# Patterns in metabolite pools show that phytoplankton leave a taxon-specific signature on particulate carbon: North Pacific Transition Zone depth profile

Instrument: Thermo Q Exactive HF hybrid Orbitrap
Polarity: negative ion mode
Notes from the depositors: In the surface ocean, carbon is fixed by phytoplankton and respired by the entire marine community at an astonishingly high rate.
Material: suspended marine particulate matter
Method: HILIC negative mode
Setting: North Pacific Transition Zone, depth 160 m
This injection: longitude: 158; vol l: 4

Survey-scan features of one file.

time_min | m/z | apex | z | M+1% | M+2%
0.09 | 80.964 | 1.1e7 | - | - | -
0.09 | 96.969 | 2.8e6 | - | - | -
0.09 | 83.024 | 1.6e6 | - | - | -
0.09 | 87.008 | 1.2e6 | - | - | -
0.09 | 86.024 | 7.8e5 | - | - | -
0.09 | 68.013 | 7.5e5 | - | - | -
0.09 | 145.051 | 6.5e5 | - | - | -
0.09 | 82.960 | 5.9e5 | - | - | -
0.09 | 82.029 | 5.5e5 | - | - | -
0.09 | 98.024 | 5.1e5 | - | - | -
0.09 | 72.008 | 5.1e5 | - | - | -
0.12 | 116.928 | 6.8e7 | - | - | -
0.12 | 61.987 | 5.6e7 | - | - | -
0.12 | 112.985 | 3.1e6 | - | - | -
0.12 | 63.991 | 5.0e5 | - | - | -
0.14 | 88.003 | 5.2e5 | - | - | -
0.16 | 103.039 | 1.4e6 | - | - | -
0.16 | 117.018 | 5.4e5 | - | - | -
0.17 | 60.008 | 4.1e6 | 1 | 4 | -
0.17 | 114.935 | 2.7e6 | - | - | -
0.19 | 212.075 | 1.9e7 | 1 | 11 | 5
0.19 | 60.983 | 1.1e6 | - | - | -
0.20 | 60.967 | 8.6e5 | - | - | -
0.23 | 106.040 | 3.6e6 | - | - | -
0.26 | 156.012 | 2.9e6 | 1 | 11 | -
0.26 | 103.039 | 1.7e6 | - | - | -
0.30 | 106.040 | 2.7e6 | - | - | -
0.30 | 107.035 | 7.9e5 | - | - | -
0.30 | 132.056 | 4.7e5 | - | - | -
0.31 | 60.870 | 6.5e5 | - | - | -
0.33 | 103.039 | 1.6e6 | - | - | -
0.34 | 61.017 | 4.6e5 | - | - | -
0.36 | 61.017 | 1.0e6 | - | - | -
0.37 | 60.967 | 1.5e6 | - | - | -
0.37 | 87.044 | 5.5e5 | - | - | -
0.53 | 106.040 | 3.0e6 | - | - | -
0.53 | 83.024 | 1.3e6 | - | - | -
0.56 | 60.870 | 7.6e5 | - | - | -
0.62 | 114.935 | 2.5e6 | - | - | -
0.66 | 114.935 | 2.7e6 | - | - | -
0.68 | 106.040 | 1.6e6 | - | - | -
0.83 | 114.935 | 2.5e6 | - | - | -
0.85 | 60.983 | 1.1e6 | - | - | -
0.89 | 103.039 | 1.6e6 | - | - | -
0.91 | 106.040 | 2.2e6 | - | - | -
0.91 | 83.024 | 9.4e5 | - | - | -
0.91 | 107.035 | 5.8e5 | - | - | -
1.00 | 60.983 | 1.0e6 | - | - | -
1.11 | 114.935 | 2.7e6 | - | - | -
1.11 | 103.039 | 1.6e6 | 1 | 8 | -
1.17 | 60.870 | 7.2e5 | - | - | -
1.18 | 103.039 | 1.5e6 | - | - | -
1.20 | 60.967 | 1.2e6 | - | - | -
1.20 | 61.017 | 4.9e5 | - | - | -
1.27 | 60.983 | 1.2e6 | - | - | -
1.27 | 61.001 | 6.5e5 | - | - | -
1.35 | 106.040 | 1.5e6 | - | - | -
1.36 | 94.980 | 1.7e6 | - | - | -
1.41 | 60.967 | 1.2e6 | - | - | -
1.42 | 167.057 | 6.3e5 | - | - | -
1.46 | 106.040 | 3.5e6 | - | - | -
1.46 | 83.024 | 1.4e6 | - | - | -
1.46 | 60.983 | 1.0e6 | - | - | -
1.46 | 109.040 | 8.3e5 | - | - | -
1.46 | 82.040 | 5.6e5 | - | - | -
1.47 | 107.035 | 8.1e5 | - | - | -
1.55 | 61.017 | 9.5e5 | - | - | -
1.67 | 162.982 | 6.5e5 | - | - | -
1.68 | 106.040 | 5.1e6 | - | - | -
1.68 | 83.024 | 1.5e6 | - | - | -
1.68 | 109.040 | 9.5e5 | - | - | -
1.68 | 107.035 | 9.3e5 | - | - | -
1.68 | 132.056 | 6.8e5 | - | - | -
1.68 | 82.040 | 6.2e5 | - | - | -
1.68 | 91.029 | 6.1e5 | - | - | -
1.68 | 92.024 | 5.4e5 | - | - | -
1.70 | 186.154 | 1.3e6 | 1 | 10 | -
1.70 | 171.138 | 1.1e6 | - | - | -
1.71 | 372.245 | 6.1e5 | 1 | 22 | -
1.74 | 157.123 | 3.3e6 | 1 | 12 | -
1.74 | 172.139 | 2.8e6 | 1 | 10 | -
1.76 | 60.983 | 1.1e6 | - | - | -
1.76 | 60.870 | 7.4e5 | - | - | -
1.79 | 114.935 | 2.7e6 | - | - | -
1.82 | 103.039 | 1.6e6 | - | - | -
1.82 | 356.250 | 5.6e5 | - | - | -
1.85 | 143.107 | 1.8e6 | - | - | -
1.87 | 94.980 | 1.6e6 | - | - | -
1.90 | 83.024 | 7.2e5 | - | - | -
1.93 | 61.001 | 1.3e6 | - | - | -
1.94 | 80.964 | 1.6e6 | - | - | -
1.97 | 114.935 | 2.4e6 | - | - | -
1.99 | 60.967 | 1.5e6 | - | - | -
1.99 | 129.091 | 1.1e6 | - | - | -
1.99 | 60.870 | 8.0e5 | - | - | -
2.00 | 61.017 | 1.3e6 | - | - | -
2.02 | 106.040 | 2.1e6 | - | - | -
2.02 | 61.017 | 6.4e5 | - | - | -
2.02 | 107.035 | 5.0e5 | - | - | -
2.05 | 103.039 | 1.7e6 | - | - | -
2.14 | 383.097 | 5.0e5 | - | - | -
2.15 | 114.935 | 2.8e6 | - | - | -
2.20 | 138.019 | 1.3e6 | - | - | -
2.20 | 180.033 | 5.4e5 | - | - | -
2.22 | 60.983 | 1.1e6 | - | - | -
2.23 | 115.075 | 4.4e6 | 1 | 6 | -
2.26 | 91.021 | 5.4e6 | - | - | -
2.26 | 61.115 | 8.3e5 | - | - | -
2.28 | 199.097 | 5.0e5 | - | - | -
2.28 | 163.076 | 4.7e5 | - | - | -
2.31 | 237.125 | 8.1e5 | 1 | 14 | -
2.31 | 100.960 | 5.1e5 | - | - | -
2.32 | 101.060 | 8.6e5 | - | - | -
2.37 | 60.967 | 1.3e6 | - | - | -
2.37 | 61.017 | 1.1e6 | - | - | -
2.38 | 166.054 | 1.0e7 | - | - | -
2.40 | 60.870 | 8.0e5 | - | - | -
2.46 | 168.050 | 5.5e5 | - | - | -
2.52 | 106.040 | 2.8e6 | - | - | -
2.52 | 83.024 | 1.4e6 | - | - | -
2.52 | 75.008 | 1.1e6 | - | - | -
2.52 | 107.035 | 8.5e5 | - | - | -
2.52 | 61.002 | 6.2e5 | - | - | -
2.52 | 109.040 | 5.6e5 | - | - | -
2.65 | 60.008 | 2.9e6 | - | - | -
2.72 | 60.983 | 1.2e6 | - | - | -
2.73 | 61.017 | 9.8e5 | - | - | -
2.75 | 60.967 | 1.2e6 | - | - | -
2.75 | 83.024 | 8.6e5 | - | - | -
2.76 | 106.040 | 2.1e6 | - | - | -
2.85 | 116.928 | 6.0e5 | - | - | -
2.91 | 106.040 | 2.2e6 | - | - | -
2.91 | 61.017 | 1.0e6 | - | - | -
2.91 | 83.024 | 8.4e5 | - | - | -
2.93 | 114.935 | 2.9e6 | - | - | -
2.94 | 61.002 | 6.2e5 | - | - | -
2.96 | 103.039 | 1.6e6 | - | - | -
3.00 | 124.990 | 1.2e6 | - | - | -
3.06 | 116.934 | 1.3e6 | - | - | -
3.08 | 60.983 | 1.1e6 | - | - | -
3.11 | 121.029 | 5.5e5 | - | - | -
3.13 | 60.967 | 1.1e6 | - | - | -
3.14 | 60.870 | 6.5e5 | - | - | -
3.17 | 106.040 | 2.4e6 | - | - | -
3.17 | 83.024 | 9.7e5 | - | - | -
3.17 | 107.035 | 7.1e5 | - | - | -
3.25 | 60.870 | 6.3e5 | - | - | -
3.26 | 60.967 | 1.5e6 | - | - | -
3.32 | 123.901 | 5.0e5 | - | - | -
3.34 | 203.869 | 5.5e5 | - | - | -
3.35 | 114.935 | 3.9e6 | 1 | 3 | 52
3.38 | 337.907 | 2.9e6 | 1 | 4 | 50
3.38 | 60.983 | 1.2e6 | - | - | -
3.38 | 61.017 | 6.9e5 | - | - | -
3.41 | 205.867 | 4.8e5 | - | - | -
3.44 | 60.870 | 8.3e5 | - | - | -
3.50 | 103.039 | 1.6e6 | - | - | -
3.63 | 114.935 | 5.0e5 | - | - | -
3.66 | 60.983 | 8.1e5 | - | - | -
3.69 | 114.935 | 4.6e5 | - | - | -
3.70 | 60.983 | 1.1e6 | - | - | -
3.70 | 169.069 | 5.1e5 | - | - | -
3.75 | 60.967 | 1.4e6 | - | - | -
3.75 | 61.017 | 1.2e6 | - | - | -
3.87 | 106.040 | 5.9e6 | - | - | -
3.87 | 83.024 | 2.1e6 | - | - | -
3.87 | 107.035 | 1.4e6 | - | - | -
3.87 | 109.040 | 1.0e6 | - | - | -
3.87 | 91.029 | 8.0e5 | - | - | -
3.87 | 132.056 | 6.9e5 | - | - | -
3.87 | 82.040 | 6.0e5 | - | - | -
3.89 | 60.870 | 6.8e5 | - | - | -
3.92 | 60.983 | 9.8e5 | - | - | -
4.04 | 106.040 | 1.6e6 | - | - | -
4.09 | 60.983 | 1.1e6 | - | - | -
4.35 | 103.039 | 1.4e6 | - | - | -
4.44 | 103.039 | 1.4e6 | - | - | -
4.48 | 94.980 | 1.8e6 | - | - | -
4.48 | 106.040 | 1.6e6 | - | - | -
4.56 | 103.039 | 1.4e6 | - | - | -
4.56 | 249.977 | 4.8e5 | - | - | -
4.58 | 80.964 | 1.7e6 | - | - | -
4.58 | 283.265 | 7.2e5 | - | - | -
4.59 | 60.983 | 1.2e6 | - | - | -
4.59 | 60.870 | 7.4e5 | - | - | -
4.65 | 107.035 | 6.4e5 | - | - | -
4.73 | 103.039 | 1.4e6 | - | - | -
4.74 | 106.040 | 2.9e6 | - | - | -
4.74 | 91.029 | 4.6e5 | - | - | -
4.77 | 83.024 | 1.0e6 | - | - | -
4.79 | 109.040 | 5.6e5 | - | - | -
4.82 | 248.974 | 1.9e7 | - | - | -
4.88 | 60.983 | 1.1e6 | - | - | -
4.88 | 60.870 | 7.5e5 | - | - | -
4.90 | 94.980 | 1.9e6 | - | - | -
4.97 | 60.870 | 6.6e5 | - | - | -
5.02 | 60.983 | 1.0e6 | - | - | -
5.03 | 94.980 | 1.9e6 | - | - | -
5.06 | 106.040 | 2.0e6 | - | - | -
5.09 | 116.928 | 5.6e5 | - | - | -
